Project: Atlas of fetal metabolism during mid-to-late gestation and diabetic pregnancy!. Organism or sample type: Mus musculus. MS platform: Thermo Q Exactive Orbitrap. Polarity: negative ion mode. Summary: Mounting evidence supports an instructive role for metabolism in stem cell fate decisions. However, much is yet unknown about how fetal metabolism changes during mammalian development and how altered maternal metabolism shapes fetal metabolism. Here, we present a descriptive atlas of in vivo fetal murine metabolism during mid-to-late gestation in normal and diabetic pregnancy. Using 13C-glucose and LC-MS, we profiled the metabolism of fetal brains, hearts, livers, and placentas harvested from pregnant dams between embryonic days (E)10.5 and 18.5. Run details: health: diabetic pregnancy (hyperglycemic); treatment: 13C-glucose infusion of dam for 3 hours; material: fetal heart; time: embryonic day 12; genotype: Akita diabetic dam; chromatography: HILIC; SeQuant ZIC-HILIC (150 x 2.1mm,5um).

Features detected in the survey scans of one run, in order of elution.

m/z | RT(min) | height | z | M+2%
259.984 | 8.46 | 1.5e4 | - | -
107.049 | 8.46 | 1.3e4 | - | -
297.242 | 8.46 | 1.2e4 | - | -
258.038 | 8.51 | 1.4e5 | - | -
207.013 | 8.51 | 1.3e5 | - | -
817.108 | 8.51 | 1.2e5 | 1 | -
120.979 | 8.51 | 9.0e4 | - | -
443.045 | 8.51 | 8.8e4 | - | -
515.053 | 8.51 | 7.3e4 | - | -
112.039 | 8.51 | 6.8e4 | - | -
421.115 | 8.51 | 6.5e4 | - | -
839.090 | 8.51 | 6.4e4 | - | -
171.040 | 8.51 | 6.2e4 | - | -
248.040 | 8.51 | 6.1e4 | - | -
533.064 | 8.51 | 5.7e4 | - | -
130.061 | 8.51 | 5.3e4 | - | -
181.044 | 8.51 | 4.5e4 | - | -
534.063 | 8.51 | 4.2e4 | - | -
211.024 | 8.51 | 4.2e4 | - | -
326.037 | 8.51 | 3.9e4 | - | -
272.002 | 8.51 | 3.7e4 | - | -
385.062 | 8.51 | 2.7e4 | - | -
509.058 | 8.51 | 2.5e4 | - | -
443.097 | 8.51 | 2.3e4 | - | -
288.005 | 8.51 | 2.2e4 | - | -
367.051 | 8.51 | 2.1e4 | - | -
88.011 | 8.51 | 2.1e4 | - | -
265.985 | 8.51 | 2.0e4 | - | -
327.041 | 8.51 | 1.9e4 | - | -
243.086 | 8.51 | 1.8e4 | - | -
199.096 | 8.51 | 1.4e4 | - | -
141.091 | 8.51 | 1.3e4 | - | -
611.088 | 8.56 | 1.9e5 | - | -
628.054 | 8.56 | 1.3e5 | 1 | -
176.027 | 8.56 | 1.2e5 | - | -
364.026 | 8.56 | 1.1e5 | - | -
171.999 | 8.56 | 1.1e5 | - | -
382.037 | 8.56 | 1.0e5 | - | -
182.955 | 8.56 | 7.9e4 | - | -
177.030 | 8.56 | 7.6e4 | - | -
305.543 | 8.56 | 5.8e4 | - | -
616.147 | 8.56 | 4.7e4 | - | -
304.539 | 8.56 | 3.9e4 | - | -
190.017 | 8.56 | 3.7e4 | - | -
90.017 | 8.56 | 3.0e4 | - | -
305.041 | 8.56 | 2.8e4 | - | -
306.067 | 8.56 | 2.6e4 | - | -
222.007 | 8.56 | 2.5e4 | - | -
373.028 | 8.62 | 8.9e4 | - | -
273.037 | 8.62 | 8.5e4 | - | -
448.112 | 8.62 | 6.0e4 | 1 | -
150.038 | 8.62 | 5.4e4 | - | -
120.028 | 8.62 | 5.2e4 | - | -
157.013 | 8.62 | 2.9e4 | - | -
260.993 | 8.62 | 2.7e4 | - | -
131.025 | 8.62 | 2.1e4 | - | -
351.046 | 8.67 | 1.8e5 | - | -
233.077 | 8.67 | 5.7e4 | - | -
139.991 | 8.67 | 5.4e4 | - | -
769.073 | 8.67 | 4.7e4 | - | -
140.003 | 8.67 | 4.6e4 | - | -
514.047 | 8.67 | 4.1e4 | - | -
310.009 | 8.67 | 2.6e4 | - | -
464.046 | 8.67 | 2.4e4 | - | -
115.030 | 8.67 | 1.7e4 | - | -
354.019 | 8.67 | 1.7e4 | - | -
179.034 | 8.67 | 1.4e4 | - | -
239.033 | 8.73 | 1.5e5 | - | -
492.065 | 8.73 | 7.2e4 | - | -
219.977 | 8.73 | 6.0e4 | - | -
120.019 | 8.73 | 5.6e4 | - | -
539.147 | 8.73 | 5.3e4 | - | -
323.077 | 8.73 | 4.8e4 | - | -
276.083 | 8.73 | 1.9e4 | - | -
294.082 | 8.73 | 1.8e4 | - | -
240.062 | 8.73 | 1.6e4 | - | -
332.038 | 8.73 | 1.6e4 | - | -
563.067 | 8.78 | 7.2e4 | - | -
264.035 | 8.78 | 5.5e4 | - | -
340.996 | 8.78 | 5.1e4 | - | -
177.039 | 8.78 | 4.8e4 | - | -
141.007 | 8.78 | 4.3e4 | - | -
260.088 | 8.78 | 4.3e4 | - | -
253.049 | 8.78 | 3.6e4 | - | -
179.996 | 8.78 | 3.2e4 | - | -
172.024 | 8.78 | 3.1e4 | - | -
201.051 | 8.78 | 2.6e4 | - | -
241.959 | 8.78 | 2.5e4 | - | -
123.018 | 8.78 | 2.4e4 | - | -
748.050 | 8.78 | 2.1e4 | - | -
464.095 | 8.78 | 2.0e4 | - | -
85.003 | 8.78 | 1.8e4 | - | -
459.995 | 8.78 | 1.7e4 | - | -
163.014 | 8.78 | 1.0e4 | - | -
347.038 | 8.83 | 1.4e5 | 1 | 16
422.049 | 8.83 | 1.4e5 | - | -
103.030 | 8.83 | 1.2e5 | - | -
139.993 | 8.83 | 9.2e4 | - | -
160.024 | 8.83 | 9.1e4 | - | -
180.003 | 8.83 | 8.0e4 | - | -
266.087 | 8.83 | 7.6e4 | - | -
585.050 | 8.83 | 7.3e4 | - | -
223.993 | 8.83 | 7.2e4 | - | -
149.026 | 8.83 | 6.6e4 | - | -
466.013 | 8.83 | 6.6e4 | - | -
208.024 | 8.83 | 5.5e4 | - | -
704.086 | 8.83 | 5.3e4 | - | -
195.968 | 8.83 | 5.2e4 | - | -
295.080 | 8.83 | 3.8e4 | - | -
726.069 | 8.83 | 3.8e4 | - | -
318.977 | 8.83 | 3.7e4 | - | -
492.116 | 8.83 | 3.6e4 | - | -
407.106 | 8.83 | 3.4e4 | - | -
140.015 | 8.83 | 3.3e4 | - | -
607.033 | 8.83 | 3.2e4 | - | -
350.048 | 8.83 | 3.2e4 | - | -
318.986 | 8.83 | 3.1e4 | - | -
232.021 | 8.83 | 3.0e4 | - | -
167.008 | 8.83 | 2.8e4 | - | -
622.067 | 8.83 | 2.6e4 | - | -
488.057 | 8.83 | 2.6e4 | - | -
140.018 | 8.83 | 2.4e4 | - | -
234.028 | 8.83 | 2.2e4 | - | -
633.136 | 8.83 | 2.1e4 | - | -
179.009 | 8.83 | 2.1e4 | - | -
280.012 | 8.83 | 1.9e4 | - | -
447.094 | 8.83 | 1.9e4 | - | -
324.981 | 8.83 | 1.8e4 | - | -
138.979 | 8.83 | 1.7e4 | - | -
249.014 | 8.83 | 1.6e4 | - | -
420.108 | 8.83 | 1.1e4 | - | -
341.038 | 8.83 | 1.1e4 | - | -
329.123 | 8.83 | 9.9e3 | - | -
351.098 | 8.89 | 1.9e5 | 1 | -
219.061 | 8.89 | 1.1e5 | 1 | -
182.937 | 8.89 | 7.9e4 | - | -
140.005 | 8.89 | 7.1e4 | - | -
274.140 | 8.89 | 6.9e4 | - | -
324.994 | 8.89 | 6.3e4 | - | -
161.008 | 8.89 | 4.9e4 | - | -
179.990 | 8.89 | 3.8e4 | - | -
246.072 | 8.89 | 3.4e4 | - | -
514.099 | 8.89 | 3.0e4 | - | -
370.030 | 8.89 | 2.8e4 | - | -
308.014 | 8.89 | 2.5e4 | - | -
184.953 | 8.89 | 2.2e4 | - | -
340.958 | 8.89 | 1.9e4 | - | -
210.985 | 8.89 | 1.8e4 | - | -
177.966 | 8.89 | 1.8e4 | - | -
164.034 | 8.89 | 1.8e4 | - | -
224.019 | 8.89 | 1.6e4 | - | -
188.991 | 8.89 | 1.5e4 | - | -
199.054 | 8.89 | 1.5e4 | - | -
139.021 | 8.89 | 1.1e4 | - | -
201.076 | 8.89 | 1.0e4 | - | -
229.011 | 8.95 | 1.8e5 | 1 | 21
322.043 | 8.95 | 1.8e5 | 1 | -
136.022 | 8.95 | 1.6e5 | - | -
201.985 | 8.95 | 8.1e4 | - | -
194.996 | 8.95 | 7.3e4 | - | -
217.988 | 8.95 | 6.7e4 | - | -
167.001 | 8.95 | 4.7e4 | - | -
209.019 | 8.95 | 4.1e4 | - | -
463.062 | 8.95 | 3.4e4 | - | -
329.054 | 8.95 | 3.1e4 | - | -
346.976 | 8.95 | 2.9e4 | - | -
235.961 | 8.95 | 2.7e4 | - | -
263.941 | 8.95 | 2.7e4 | - | -
373.080 | 8.95 | 2.1e4 | - | -
246.025 | 8.95 | 2.0e4 | - | -
183.012 | 8.95 | 1.9e4 | - | -
219.983 | 8.95 | 1.8e4 | - | -
246.061 | 8.95 | 1.6e4 | - | -
295.965 | 8.95 | 1.5e4 | - | -
351.036 | 8.95 | 1.3e4 | - | -
132.994 | 9.00 | 5.3e4 | - | -
140.027 | 9.00 | 4.0e4 | - | -
336.070 | 9.00 | 3.5e4 | - | -
281.936 | 9.00 | 3.5e4 | - | -
260.124 | 9.00 | 3.3e4 | - | -
503.160 | 9.00 | 3.3e4 | - | -
408.107 | 9.00 | 3.2e4 | - | -
267.957 | 9.00 | 3.2e4 | - | -
242.051 | 9.00 | 2.7e4 | - | -
205.034 | 9.00 | 2.3e4 | - | -
483.074 | 9.00 | 2.0e4 | - | -
138.990 | 9.00 | 1.6e4 | - | -
126.029 | 9.00 | 1.1e4 | - | -
387.116 | 9.06 | 1.9e5 | 1 | -
320.074 | 9.06 | 1.8e5 | - | -
133.028 | 9.06 | 1.3e5 | - | -
342.056 | 9.06 | 1.2e5 | - | -
400.040 | 9.06 | 8.9e4 | 1 | 17
237.988 | 9.06 | 6.2e4 | - | -
182.898 | 9.06 | 5.1e4 | - | -
134.032 | 9.06 | 4.1e4 | - | -
283.029 | 9.06 | 4.1e4 | - | -
422.022 | 9.06 | 3.9e4 | - | -
364.038 | 9.06 | 3.8e4 | - | -
259.970 | 9.06 | 3.7e4 | - | -
349.160 | 9.06 | 3.4e4 | - | -
334.125 | 9.06 | 3.3e4 | - | -
610.164 | 9.06 | 3.2e4 | - | -
134.010 | 9.06 | 2.7e4 | - | -
215.032 | 9.06 | 2.6e4 | - | -
406.060 | 9.06 | 2.4e4 | - | -
245.102 | 9.06 | 2.3e4 | - | -
403.050 | 9.06 | 2.0e4 | - | -
400.988 | 9.06 | 1.7e4 | - | -
125.023 | 9.06 | 1.6e4 | - | -
130.041 | 9.06 | 1.2e4 | - | -
140.916 | 9.11 | 1.5e5 | - | -
133.007 | 9.11 | 1.3e5 | - | -
359.118 | 9.11 | 1.1e5 | - | -
163.023 | 9.11 | 1.0e5 | - | -
201.037 | 9.11 | 8.4e4 | - | -
364.065 | 9.11 | 6.1e4 | - | -
133.006 | 9.11 | 4.6e4 | - | -
235.013 | 9.11 | 4.1e4 | - | -
185.075 | 9.11 | 4.1e4 | - | -
560.138 | 9.11 | 3.9e4 | - | -
222.061 | 9.11 | 3.2e4 | - | -
241.030 | 9.11 | 3.1e4 | - | -
321.062 | 9.11 | 3.0e4 | - | -
245.027 | 9.11 | 2.8e4 | - | -
629.132 | 9.11 | 2.6e4 | - | -
261.037 | 9.11 | 2.5e4 | - | -
219.047 | 9.11 | 2.3e4 | - | -
190.971 | 9.11 | 2.3e4 | - | -
72.992 | 9.11 | 2.3e4 | - | -
409.099 | 9.11 | 2.1e4 | - | -
336.998 | 9.11 | 1.8e4 | - | -
182.065 | 9.11 | 1.6e4 | - | -
113.059 | 9.11 | 1.6e4 | - | -
176.043 | 9.11 | 1.5e4 | - | -
188.092 | 9.11 | 1.4e4 | - | -
135.065 | 9.11 | 1.1e4 | - | -
71.012 | 9.17 | 1.1e5 | - | -
182.995 | 9.17 | 1.0e5 | - | -
122.905 | 9.17 | 7.7e4 | - | -
118.012 | 9.17 | 7.3e4 | - | -
154.995 | 9.17 | 4.6e4 | - | -
236.987 | 9.17 | 4.6e4 | - | -
467.033 | 9.17 | 4.4e4 | - | -
299.014 | 9.17 | 3.3e4 | - | -
277.032 | 9.17 | 3.2e4 | - | -
72.016 | 9.17 | 2.8e4 | - | -
219.035 | 9.17 | 2.8e4 | - | -
205.024 | 9.17 | 2.1e4 | - | -
285.019 | 9.17 | 1.7e4 | - | -
152.070 | 9.17 | 1.5e4 | - | -
182.936 | 9.22 | 9.6e4 | - | -
132.972 | 9.22 | 7.9e4 | - | -
164.995 | 9.22 | 6.0e4 | - | -
137.023 | 9.22 | 5.1e4 | - | -
135.002 | 9.22 | 4.6e4 | - | -
134.012 | 9.22 | 3.7e4 | - | -
133.021 | 9.22 | 3.2e4 | - | -
470.109 | 9.22 | 2.8e4 | - | -
82.005 | 9.22 | 2.7e4 | - | -
519.051 | 9.22 | 2.3e4 | - | -
194.987 | 9.22 | 2.1e4 | - | -
211.032 | 9.22 | 2.0e4 | - | -
162.018 | 9.22 | 1.9e4 | - | -
114.989 | 9.22 | 1.9e4 | - | -
185.154 | 9.22 | 1.7e4 | - | -
136.039 | 9.22 | 1.4e4 | - | -
121.014 | 9.22 | 1.4e4 | - | -
292.042 | 9.28 | 1.8e5 | - | -
290.036 | 9.28 | 1.8e5 | - | -
293.046 | 9.28 | 1.4e5 | 1 | 23
291.039 | 9.28 | 1.2e5 | - | -
200.985 | 9.28 | 6.3e4 | - | -
198.003 | 9.28 | 5.5e4 | - | -
414.096 | 9.28 | 3.8e4 | - | -
296.055 | 9.28 | 3.5e4 | - | -
229.071 | 9.28 | 2.0e4 | - | -
328.057 | 9.28 | 1.9e4 | - | -
168.989 | 9.34 | 9.8e4 | - | -
146.008 | 9.34 | 5.2e4 | - | -
171.999 | 9.34 | 3.9e4 | - | -
406.091 | 9.34 | 3.7e4 | - | -
165.010 | 9.34 | 2.4e4 | - | -
387.009 | 9.34 | 1.7e4 | - | -
264.058 | 9.34 | 8.7e3 | - | -
289.114 | 9.39 | 7.7e4 | 1 | -
535.035 | 9.39 | 2.5e4 | - | -
335.999 | 9.39 | 1.9e4 | - | -
190.950 | 9.39 | 1.9e4 | - | -
99.007 | 9.39 | 1.8e4 | - | -
440.083 | 9.39 | 1.8e4 | - | -
497.053 | 9.39 | 1.5e4 | - | -
252.017 | 9.39 | 1.5e4 | - | -
106.040 | 9.39 | 1.3e4 | - | -
77.013 | 9.39 | 1.2e4 | - | -
228.995 | 9.45 | 1.6e5 | - | -
570.062 | 9.45 | 1.3e5 | - | -
258.977 | 9.45 | 1.1e5 | - | -
415.035 | 9.45 | 8.4e4 | - | -
282.019 | 9.45 | 8.1e4 | 2 | -
157.010 | 9.45 | 4.0e4 | - | -
285.029 | 9.45 | 3.7e4 | - | -
593.048 | 9.45 | 3.6e4 | - | -
307.150 | 9.45 | 3.5e4 | - | -
326.972 | 9.45 | 3.5e4 | - | -
128.984 | 9.45 | 3.4e4 | - | -
589.035 | 9.45 | 3.0e4 | - | -
184.000 | 9.45 | 2.9e4 | - | -
283.525 | 9.45 | 2.9e4 | - | -
423.022 | 9.45 | 2.8e4 | - | -
377.011 | 9.45 | 2.6e4 | - | -
772.217 | 9.45 | 2.5e4 | - | -
250.978 | 9.45 | 2.4e4 | - | -
348.954 | 9.45 | 1.8e4 | - | -
437.017 | 9.45 | 1.8e4 | - | -
374.075 | 9.45 | 1.7e4 | - | -
418.101 | 9.45 | 1.6e4 | - | -
310.987 | 9.45 | 1.4e4 | - | -
120.971 | 9.45 | 1.2e4 | - | -
152.985 | 9.51 | 1.8e5 | - | -
587.028 | 9.51 | 8.4e4 | 1 | -
135.023 | 9.51 | 3.5e4 | - | -
425.079 | 9.51 | 3.4e4 | - | -
665.213 | 9.51 | 3.4e4 | - | -
590.038 | 9.51 | 3.3e4 | - | -
574.076 | 9.51 | 3.0e4 | - | -
283.023 | 9.51 | 2.8e4 | - | -
135.033 | 9.51 | 2.7e4 | - | -
207.022 | 9.51 | 2.0e4 | - | -
685.004 | 9.51 | 1.9e4 | - | -
126.002 | 9.51 | 1.8e4 | - | -
206.988 | 9.51 | 1.6e4 | - | -
391.025 | 9.51 | 1.4e4 | - | -
172.097 | 9.51 | 1.2e4 | - | -
97.491 | 9.51 | 1.1e4 | - | -
139.013 | 9.56 | 1.0e5 | - | -
217.973 | 9.56 | 6.3e4 | - | -
178.902 | 9.56 | 6.1e4 | - | -
183.003 | 9.56 | 5.8e4 | - | -
176.019 | 9.56 | 3.7e4 | - | -
197.019 | 9.56 | 2.8e4 | - | -
135.070 | 9.56 | 1.4e4 | - | -
131.070 | 9.56 | 1.4e4 | - | -
265.071 | 9.56 | 1.4e4 | - | -
241.011 | 9.56 | 1.3e4 | - | -
158.081 | 9.56 | 1.1e4 | - | -
125.059 | 9.56 | 1.0e4 | - | -
155.070 | 9.56 | 9.2e3 | - | -
536.067 | 9.62 | 1.0e5 | 1 | -
135.011 | 9.62 | 5.5e4 | - | -
319.042 | 9.62 | 5.1e4 | - | -
189.039 | 9.62 | 4.4e4 | - | -
384.031 | 9.62 | 2.3e4 | - | -
104.034 | 9.62 | 1.5e4 | - | -
95.024 | 9.62 | 1.5e4 | - | -
138.029 | 9.62 | 1.4e4 | - | -
177.042 | 9.67 | 1.3e5 | - | -
133.032 | 9.67 | 7.4e4 | - | -
178.045 | 9.67 | 4.5e4 | - | -
134.035 | 9.67 | 4.5e4 | - | -
456.020 | 9.67 | 3.7e4 | - | -
231.086 | 9.67 | 2.4e4 | - | -
181.024 | 9.67 | 2.4e4 | - | -
489.024 | 9.67 | 1.5e4 | - | -
505.986 | 9.73 | 1.9e5 | 1 | 5
356.998 | 9.73 | 1.5e5 | 1 | 19
160.961 | 9.73 | 1.3e5 | 1 | -
519.050 | 9.73 | 1.3e5 | - | -
525.070 | 9.73 | 9.5e4 | - | -
522.060 | 9.73 | 8.0e4 | 1 | -
467.042 | 9.73 | 7.6e4 | 1 | -
520.053 | 9.73 | 7.1e4 | - | -
281.003 | 9.73 | 6.7e4 | 1 | 21
154.997 | 9.73 | 6.6e4 | - | -
378.980 | 9.73 | 6.1e4 | 1 | -
521.057 | 9.73 | 6.0e4 | - | -
527.954 | 9.73 | 5.6e4 | 1 | 17
162.967 | 9.73 | 5.4e4 | - | -
402.993 | 9.73 | 5.3e4 | - | -
363.018 | 9.73 | 5.0e4 | - | -
470.108 | 9.73 | 4.5e4 | 1 | -
541.032 | 9.73 | 4.0e4 | - | -
360.008 | 9.73 | 3.8e4 | - | -
336.999 | 9.73 | 3.2e4 | - | -
524.067 | 9.73 | 3.0e4 | - | -
263.475 | 9.73 | 2.9e4 | - | -
236.947 | 9.73 | 2.9e4 | - | -
220.970 | 9.73 | 2.7e4 | - | -
313.034 | 9.73 | 2.6e4 | - | -
547.053 | 9.73 | 2.3e4 | - | -
287.023 | 9.73 | 2.3e4 | - | -
138.979 | 9.73 | 2.2e4 | - | -
135.039 | 9.73 | 2.1e4 | - | -
284.014 | 9.73 | 2.0e4 | - | -
182.943 | 9.73 | 2.0e4 | - | -
224.995 | 9.73 | 2.0e4 | - | -
476.129 | 9.73 | 1.9e4 | - | -
400.040 | 9.73 | 1.9e4 | - | -
221.986 | 9.73 | 1.7e4 | - | -
381.990 | 9.73 | 1.5e4 | - | -
